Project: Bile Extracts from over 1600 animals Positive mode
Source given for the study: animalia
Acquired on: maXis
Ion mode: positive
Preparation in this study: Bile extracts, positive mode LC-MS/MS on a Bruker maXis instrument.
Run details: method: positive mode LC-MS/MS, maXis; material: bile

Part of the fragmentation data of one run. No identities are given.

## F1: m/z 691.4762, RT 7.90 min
* 179.072:6
* 184.074:84
* 185.080:8
* 191.102:18
* 195.097:7
* 209.115:56
* 210.119:8
* 221.118:8
* 235.131:31
* 237.145:8
* 239.124:8
* 248.143:8
* 249.154:8
* 251.134:7
* 263.134:9
* 264.123:9
* 265.142:25
* 277.138:50
* 278.139:8
* 279.121:7
* 279.146:8
* 284.260:9
* 291.235:10
* 295.150:100
* 296.154:16
* 331.223:8
* 333.242:13
* 347.216:10
* 349.233:26
* 350.243:10
* 365.234:19
* 367.241:14
* 385.239:7
* 688.525:7
* 688.573:7
* 689.477:25

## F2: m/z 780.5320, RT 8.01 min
* 146.981:12
* 184.073:100
* 185.076:20
* 186.078:8
* 333.237:5
* 379.280:7
* 469.277:13
* 470.282:5
* 597.451:43
* 598.452:16
* 599.463:9
* 601.478:35
* 721.443:30
* 722.444:12
* 723.456:8
* 725.472:20
* 778.532:4
* 780.534:96

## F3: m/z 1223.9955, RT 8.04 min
* 423.321:100
* 424.324:29
* 425.328:5
* 441.332:28
* 442.336:9
* 823.659:5

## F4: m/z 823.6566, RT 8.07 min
* 146.982:9
* 184.074:100
* 185.077:10
* 423.321:68
* 424.322:20
* 441.333:19
* 442.340:6
* 637.479:8
* 639.494:23
* 640.498:9
* 641.482:4
* 643.484:11
* 763.491:11
* 764.492:4
* 767.478:5

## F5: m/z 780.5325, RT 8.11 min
* 184.073:100
* 185.076:21
* 186.078:9
* 469.278:24
* 470.284:6
* 601.478:12
* 725.475:7
* 780.532:82

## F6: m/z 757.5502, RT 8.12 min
* 137.046:60
* 184.073:100
* 279.230:9
* 311.255:4
* 415.267:11
* 447.296:16
* 448.295:5
* 757.549:18

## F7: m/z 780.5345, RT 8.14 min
* 146.982:4
* 184.074:100
* 185.076:18
* 186.077:10
* 469.279:23
* 470.286:6
* 601.480:13
* 725.473:9
* 780.535:86

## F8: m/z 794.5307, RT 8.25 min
* 146.983:6
* 184.073:100
* 185.076:8
* 611.465:36
* 612.467:12
* 613.478:19
* 614.481:5
* 615.497:9
* 735.457:17
* 736.465:8
* 737.474:10
* 794.528:6

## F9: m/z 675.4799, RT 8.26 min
* 175.107:7
* 184.073:100
* 185.077:5
* 195.104:5
* 209.115:30
* 210.123:6
* 219.135:5
* 221.115:7
* 233.151:6
* 235.127:10
* 249.146:6
* 261.144:89
* 262.146:11
* 263.154:5
* 265.140:54
* 266.147:12
* 275.159:8
* 279.156:7
* 295.151:27
* 331.228:7
* 332.228:7
* 333.241:7
* 335.183:7
* 335.252:4
* 338.342:11
* 347.220:6
* 349.236:16
* 365.226:13
* 367.243:6
* 489.357:5
* 519.365:7
* 575.389:5
* 672.469:5
* 673.402:5
* 673.471:19
* 675.479:30

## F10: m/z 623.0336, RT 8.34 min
* 245.940:5
* 289.943:8
* 290.924:5
* 311.950:4
* 331.952:10
* 333.947:6
* 351.959:11
* 353.957:5
* 393.973:20
* 395.966:4
* 413.976:14
* 415.972:10
* 455.988:18
* 457.984:8
* 475.995:23
* 477.990:40
* 478.982:5
* 539.898:5
* 540.006:100
* 541.012:13
* 558.018:36
* 623.035:86

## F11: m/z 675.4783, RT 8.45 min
* 184.073:51
* 195.104:6
* 207.098:10
* 209.113:65
* 210.121:6
* 219.129:7
* 221.114:78
* 222.118:11
* 235.129:64
* 236.132:9
* 248.141:7
* 249.143:12
* 261.147:12
* 263.119:8
* 263.154:12
* 264.132:12
* 265.140:100
* 266.151:12
* 277.137:16
* 281.138:9
* 295.154:29
* 332.232:6
* 333.201:9
* 333.240:26
* 335.178:13
* 335.228:8
* 335.252:12
* 336.184:6
* 349.234:11
* 363.210:12
* 365.226:20
* 366.227:6
* 379.197:8
* 672.480:11
* 673.478:15
* 675.483:28

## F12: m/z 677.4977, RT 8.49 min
* 177.125:4
* 179.105:6
* 184.073:22
* 193.116:4
* 195.099:6
* 207.101:5
* 209.116:56
* 210.121:8
* 221.114:100
* 222.119:11
* 235.130:51
* 236.136:8
* 248.137:21
* 249.146:12
* 261.145:9
* 263.145:4
* 264.256:5
* 265.142:65
* 266.142:8
* 277.142:10
* 277.183:4
* 281.146:4
* 295.151:21
* 296.161:4
* 333.239:20
* 334.241:8
* 335.188:12
* 335.253:11
* 349.232:5
* 365.224:27
* 366.236:5
* 423.265:4
* 674.485:6
* 675.478:17
* 675.509:19
* 677.499:23

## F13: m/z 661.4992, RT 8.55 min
* 184.073:3
* 264.268:4
* 333.238:6
* 349.238:4
* 351.248:4
* 365.232:13
* 366.225:5
* 367.234:4
* 371.293:2
* 658.482:8
* 659.341:3
* 659.406:7
* 659.482:50
* 661.500:100

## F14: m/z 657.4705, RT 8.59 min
* 184.073:9
* 206.058:4
* 207.090:4
* 209.117:14
* 210.124:5
* 249.143:7
* 250.156:5
* 252.125:4
* 252.272:4
* 261.144:28
* 265.143:27
* 266.115:4
* 266.144:6
* 275.164:7
* 301.172:25
* 302.174:7
* 329.211:4
* 330.210:4
* 331.177:4
* 331.216:14
* 332.235:4
* 333.236:8
* 347.216:12
* 348.213:4
* 349.235:21
* 350.246:6
* 351.253:6
* 363.215:9
* 365.232:16
* 367.243:7
* 377.228:4
* 489.368:5
* 654.434:9
* 654.482:12
* 655.442:23
* 657.474:100

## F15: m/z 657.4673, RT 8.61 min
* 175.110:4
* 181.087:4
* 207.095:5
* 209.114:13
* 249.150:4
* 261.147:35
* 262.156:6
* 264.250:5
* 265.139:62
* 266.127:5
* 291.147:5
* 301.130:6
* 301.172:22
* 302.179:14
* 328.237:4
* 329.206:7
* 331.221:14
* 332.229:6
* 333.238:16
* 334.221:5
* 347.220:16
* 348.212:9
* 349.235:32
* 350.197:6
* 350.237:6
* 351.254:6
* 363.169:5
* 363.211:16
* 365.198:7
* 365.232:19
* 489.360:4
* 654.402:7
* 654.487:12
* 655.345:5
* 655.456:35
* 657.464:100

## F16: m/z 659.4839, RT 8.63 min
* 209.116:5
* 221.119:3
* 235.136:2
* 247.129:3
* 261.142:17
* 262.149:3
* 264.239:2
* 264.268:5
* 265.138:20
* 266.146:2
* 301.180:10
* 302.181:2
* 331.227:6
* 332.229:3
* 333.237:4
* 347.221:3
* 348.224:3
* 349.206:5
* 349.235:9
* 351.246:5
* 363.212:7
* 364.227:3
* 365.221:10
* 366.227:3
* 367.236:3
* 474.355:3
* 490.322:2
* 656.482:4
* 657.354:2
* 657.472:46
* 659.486:100

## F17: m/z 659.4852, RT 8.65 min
* 209.113:6
* 219.137:2
* 221.114:2
* 233.151:2
* 249.149:2
* 261.146:10
* 263.129:3
* 264.269:6
* 265.138:12
* 266.143:2
* 277.133:2
* 301.176:3
* 331.225:3
* 332.214:2
* 333.203:2
* 333.243:7
* 347.218:8
* 349.233:11
* 350.243:3
* 351.245:3
* 363.214:6
* 364.187:2
* 364.220:2
* 365.230:9
* 366.229:5
* 367.239:5
* 377.232:2
* 473.371:2
* 474.358:2
* 487.320:2
* 559.394:2
* 628.453:2
* 656.487:4
* 657.337:3
* 657.465:31
* 659.484:100

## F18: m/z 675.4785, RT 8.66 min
* 184.072:51
* 195.103:8
* 200.959:9
* 207.092:10
* 209.113:41
* 221.112:52
* 223.126:8
* 235.129:47
* 249.130:9
* 251.119:14
* 261.147:18
* 262.145:8
* 263.126:9
* 264.134:32
* 265.135:21
* 277.140:18
* 279.122:17
* 281.129:12
* 295.149:100
* 331.220:9
* 333.232:24
* 349.233:45
* 363.194:9
* 363.218:11
* 364.209:8
* 364.253:9
* 365.224:15
* 367.245:8
* 379.211:10
* 390.215:9
* 672.466:15
* 672.505:16
* 672.561:12
* 673.488:45
* 673.553:14
* 675.477:39

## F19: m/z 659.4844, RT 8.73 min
* 175.109:5
* 209.115:12
* 235.130:4
* 261.145:79
* 262.149:15
* 265.141:32
* 266.146:5
* 275.163:9
* 293.177:3
* 331.223:17
* 332.225:6
* 333.235:9
* 347.220:4
* 349.233:20
* 350.237:5
* 351.254:9
* 363.213:5
* 365.227:15
* 489.334:5
* 489.362:6
* 657.464:20
* 659.484:100

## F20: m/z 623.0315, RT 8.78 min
* 269.937:4
* 274.931:5
* 287.945:6
* 289.948:7
* 291.932:5
* 321.274:9
* 329.955:6
* 331.954:18
* 333.950:4
* 349.967:4
* 351.956:6
* 353.953:5
* 373.967:7
* 393.967:23
* 395.968:5
* 413.975:18
* 414.969:4
* 415.973:14
* 416.960:5
* 455.981:21
* 456.988:4
* 457.984:8
* 475.992:21
* 477.988:43
* 478.963:5
* 540.005:98
* 541.007:15
* 558.017:35
* 559.016:5
* 581.281:5
* 623.030:100

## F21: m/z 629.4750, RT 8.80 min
* 105.074:2
* 123.118:3
* 175.116:2
* 179.104:3
* 209.115:7
* 221.104:3
* 235.130:5
* 237.107:6
* 251.124:6
* 261.146:2
* 263.125:2
* 264.281:2
* 265.140:4
* 288.195:2
* 319.219:4
* 320.221:3
* 321.240:27
* 322.247:5
* 331.225:29
* 332.189:4
* 332.225:10
* 333.236:7
* 334.243:3
* 335.213:6
* 337.230:3
* 347.217:4
* 349.169:7
* 349.234:41
* 350.232:5
* 351.254:3
* 373.227:2
* 626.448:3
* 627.280:3
* 627.465:13
* 627.544:2
* 629.472:100

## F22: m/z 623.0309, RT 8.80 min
* 125.990:6
* 245.936:9
* 269.939:6
* 287.948:6
* 289.943:11
* 290.930:6
* 291.940:5
* 309.955:5
* 321.279:7
* 322.280:5
* 329.954:8
* 331.951:18
* 332.949:5
* 333.954:7
* 349.963:6
* 351.958:13
* 352.942:7
* 353.956:5
* 391.978:6
* 393.969:29
* 395.969:10
* 413.978:22
* 415.972:18
* 455.986:23
* 457.979:9
* 475.994:25
* 477.988:52
* 478.982:7
* 496.009:5
* 539.905:6
* 540.006:94
* 541.008:21
* 558.015:33
* 559.019:7
* 621.470:6
* 623.032:100

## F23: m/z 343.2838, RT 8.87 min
* 104.105:5
* 124.997:7
* 157.119:4
* 184.073:100
* 185.076:9
* 256.262:4
* 264.231:9
* 264.265:46
* 265.271:13
* 283.257:7
* 301.113:4
* 301.145:6
* 323.212:4
* 328.261:4
* 340.342:5
* 343.286:6

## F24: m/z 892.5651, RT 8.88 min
* 146.981:6
* 252.263:14
* 264.267:100
* 265.267:17
* 282.279:16
* 283.284:5
* 530.519:6
* 542.477:6
* 548.542:30
* 549.543:11
* 641.512:33
* 642.504:8
* 642.524:9
* 666.488:8
* 725.563:5
* 765.506:28
* 766.506:12
* 767.516:8
* 824.578:30
* 825.576:14
* 826.582:6
* 890.620:4

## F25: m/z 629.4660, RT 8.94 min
* 159.108:4
* 193.083:5
* 209.116:14
* 221.111:11
* 235.075:6
* 235.098:13
* 235.130:6
* 249.146:23
* 250.143:6
* 291.240:23
* 317.184:5
* 319.213:7
* 320.214:5
* 323.270:29
* 333.193:7
* 333.231:5
* 335.218:31
* 336.216:7
* 337.235:12
* 338.227:7
* 347.212:12
* 349.232:100
* 350.240:15
* 351.240:4
* 371.216:6
* 373.234:9
* 560.253:5
* 626.398:4
* 627.374:4
* 627.455:31
* 629.474:66

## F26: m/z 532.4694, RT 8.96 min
* 134.999:4
* 163.114:7
* 200.947:5
* 223.129:3
* 234.131:3
* 247.207:4
* 257.187:3
* 264.097:3
* 275.193:3
* 307.225:5
* 351.219:3
* 394.343:3
* 493.369:3
* 494.266:3
* 497.379:3
* 500.387:4
* 502.469:4
* 529.479:6
* 529.521:13
* 530.425:3
* 530.524:8
* 532.466:100

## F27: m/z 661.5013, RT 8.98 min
* 177.124:4
* 193.121:8
* 209.113:16
* 221.116:100
* 222.120:11
* 235.130:33
* 236.135:6
* 249.146:9
* 261.144:22
* 262.147:5
* 263.159:7
* 265.140:67
* 266.142:11
* 293.174:7
* 333.238:30
* 334.242:7
* 349.233:25
* 350.236:6
* 351.242:6
* 365.228:8
* 659.478:17
* 661.501:54

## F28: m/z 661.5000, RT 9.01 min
* 209.114:12
* 221.114:79
* 222.116:9
* 235.126:14
* 249.145:5
* 261.145:18
* 263.159:4
* 265.140:100
* 266.144:15
* 293.170:5
* 333.237:19
* 334.238:5
* 349.233:19
* 351.247:7
* 365.228:7
* 659.484:9
* 661.500:57

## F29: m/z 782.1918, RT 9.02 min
* 99.049:5
* 146.974:11
* 157.077:5
* 164.994:6
* 184.029:5
* 184.072:100
* 185.079:18
* 186.077:5
* 216.925:8
* 226.956:14
* 312.129:5
* 334.244:6
* 375.231:5
* 458.468:6
* 510.294:7
* 522.528:5
* 542.491:22
* 543.423:5
* 597.495:5
* 598.462:5
* 601.508:10
* 602.496:6
* 657.505:5
* 666.396:7
* 666.476:26
* 667.469:7
* 667.510:9
* 722.481:6
* 723.407:9
* 725.557:19
* 726.545:9
* 778.540:6
* 779.560:5
* 780.506:6
* 780.568:10
* 782.196:40

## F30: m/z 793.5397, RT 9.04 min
* 184.073:100
* 185.077:6
* 542.487:14
* 543.498:6
* 613.473:8
* 666.474:15
* 667.484:6
* 725.547:11
* 726.562:7
* 737.467:5

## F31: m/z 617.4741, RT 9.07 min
* 224.241:3
* 236.160:2
* 236.235:7
* 249.154:3
* 264.268:12
* 265.274:4
* 282.281:3
* 283.279:3
* 305.200:6
* 307.215:4
* 308.213:3
* 321.204:8
* 321.260:3
* 323.220:29
* 324.219:7
* 325.225:3
* 333.207:4
* 333.238:5
* 337.243:3
* 347.212:4
* 349.196:5
* 349.232:28
* 350.240:7
* 351.193:2
* 351.250:26
* 352.246:5
* 361.236:4
* 413.975:3
* 433.312:3
* 560.260:4
* 572.496:4
* 614.392:4
* 614.505:36
* 615.490:26
* 615.583:3
* 617.472:100

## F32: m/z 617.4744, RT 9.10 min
* 195.105:3
* 209.111:9
* 226.942:2
* 236.197:2
* 237.105:2
* 249.148:2
* 264.268:5
* 281.137:3
* 291.173:2
* 305.249:2
* 315.230:3
* 321.144:2
* 321.201:11
* 322.175:2
* 322.204:3
* 323.218:13
* 324.218:4
* 333.206:3
* 333.238:5
* 334.214:2
* 349.180:3
* 349.231:14
* 350.231:3
* 351.241:9
* 361.204:2
* 361.233:3
* 393.951:2
* 447.328:2
* 546.466:4
* 547.497:3
* 558.468:2
* 560.273:3
* 614.509:9
* 615.394:2
* 615.478:17
* 617.474:100

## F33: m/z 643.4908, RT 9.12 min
* 209.114:4
* 262.250:15
* 263.260:4
* 280.261:5
* 331.229:5
* 333.234:4
* 345.198:2
* 347.221:8
* 349.179:3
* 349.234:43
* 350.204:3
* 350.235:11
* 351.249:52
* 352.252:12
* 361.240:4
* 363.259:3
* 510.285:3
* 576.431:3
* 576.497:8
* 577.503:5
* 578.504:3
* 641.379:4
* 641.476:26
* 643.489:100

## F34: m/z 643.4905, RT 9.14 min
* 209.114:4
* 262.257:8
* 264.265:3
* 331.223:4
* 333.245:5
* 347.220:7
* 349.234:27
* 350.238:8
* 351.248:64
* 352.222:4
* 352.255:13
* 576.494:3
* 641.473:18
* 643.489:100

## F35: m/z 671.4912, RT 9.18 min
* 209.120:9
* 210.127:5
* 221.112:9
* 226.955:5
* 235.128:7
* 265.088:4
* 265.140:8
* 279.143:7
* 291.156:6
* 331.220:11
* 333.239:43
* 334.247:14
* 347.225:4
* 349.235:5
* 363.254:7
* 375.202:8
* 377.141:7
* 377.224:100
* 378.226:12
* 379.236:12
* 387.195:4
* 388.211:4
* 389.230:9
* 389.265:5
* 399.318:6
* 546.489:24
* 547.484:8
* 654.575:4
* 668.443:5
* 668.493:15
* 668.550:6
* 669.299:4
* 669.335:7
* 669.500:30
* 671.494:37

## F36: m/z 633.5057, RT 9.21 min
* 209.113:10
* 238.256:5
* 249.147:6
* 250.255:26
* 251.261:6
* 252.264:4
* 260.235:4
* 261.230:3
* 264.268:15
* 265.278:4
* 268.226:3
* 268.259:6
* 278.285:3
* 282.274:4
* 317.202:3
* 321.238:15
* 322.237:4
* 333.195:3
* 333.228:6
* 335.215:4
* 337.227:8
* 338.239:3
* 343.221:3
* 347.221:4
* 349.235:35
* 350.240:13
* 351.213:4
* 351.253:7
* 615.577:3
* 630.483:10
* 631.491:66
* 633.501:100

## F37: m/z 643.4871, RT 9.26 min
* 209.113:3
* 235.130:5
* 252.266:6
* 260.238:7
* 262.253:8
* 264.267:63
* 265.230:3
* 265.271:12
* 277.139:9
* 280.246:3
* 282.276:15
* 283.275:4
* 331.218:6
* 333.236:6
* 347.224:5
* 348.213:5
* 349.236:17
* 350.237:4
* 351.246:5
* 361.213:3
* 363.245:26
* 364.225:3
* 364.256:5
* 608.530:3
* 608.592:3
* 640.500:3
* 641.475:7
* 643.488:100

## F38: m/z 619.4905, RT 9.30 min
* 97.069:4
* 109.105:4
* 209.116:3
* 243.208:3
* 248.244:3
* 249.247:5
* 260.167:4
* 260.235:69
* 261.238:15
* 278.248:12
* 287.950:4
* 322.213:5
* 323.223:4
* 324.216:3
* 331.945:4
* 349.234:17
* 350.233:6
* 351.258:5
* 361.239:4
* 363.250:35
* 364.248:8
* 393.970:8
* 413.964:3
* 415.961:6
* 455.984:10
* 457.947:4
* 475.996:12
* 477.997:13
* 491.372:4
* 540.008:33
* 558.010:11
* 616.506:11
* 617.331:4
* 617.377:8
* 617.478:29
* 619.487:100

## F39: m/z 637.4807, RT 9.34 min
* 125.098:5
* 208.096:5
* 209.115:7
* 210.112:6
* 222.107:6
* 226.957:5
* 251.126:6
* 260.235:22
* 261.239:7
* 278.244:8
* 283.257:11
* 284.266:4
* 308.234:4
* 308.266:8
* 311.292:15
* 317.209:7
* 317.250:4
* 321.238:8
* 326.250:5
* 327.223:12
* 331.227:22
* 332.236:4
* 333.239:85
* 334.210:9
* 334.238:19
* 345.240:16
* 346.249:8
* 349.236:12
* 350.242:9
* 355.222:14
* 436.378:12
* 480.366:10
* 563.449:5
* 634.507:60
* 635.504:28
* 637.478:100

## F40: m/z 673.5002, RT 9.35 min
* 175.113:10
* 200.953:10
* 209.108:19
* 221.114:22
* 235.135:16
* 261.148:97
* 262.136:15
* 263.125:15
* 263.161:11
* 277.141:23
* 279.152:100
* 280.147:17
* 331.220:20
* 332.235:13
* 333.241:20
* 334.243:10
* 335.222:10
* 347.251:14
* 349.225:11
* 363.249:25
* 364.254:10
* 365.267:17
* 377.229:9
* 378.269:10
* 379.248:20
* 389.210:14
* 389.270:11
* 391.236:13
* 560.449:10
* 560.486:14
* 670.469:29
* 670.534:49
* 670.570:61
* 671.521:62
* 671.574:59
* 673.505:77
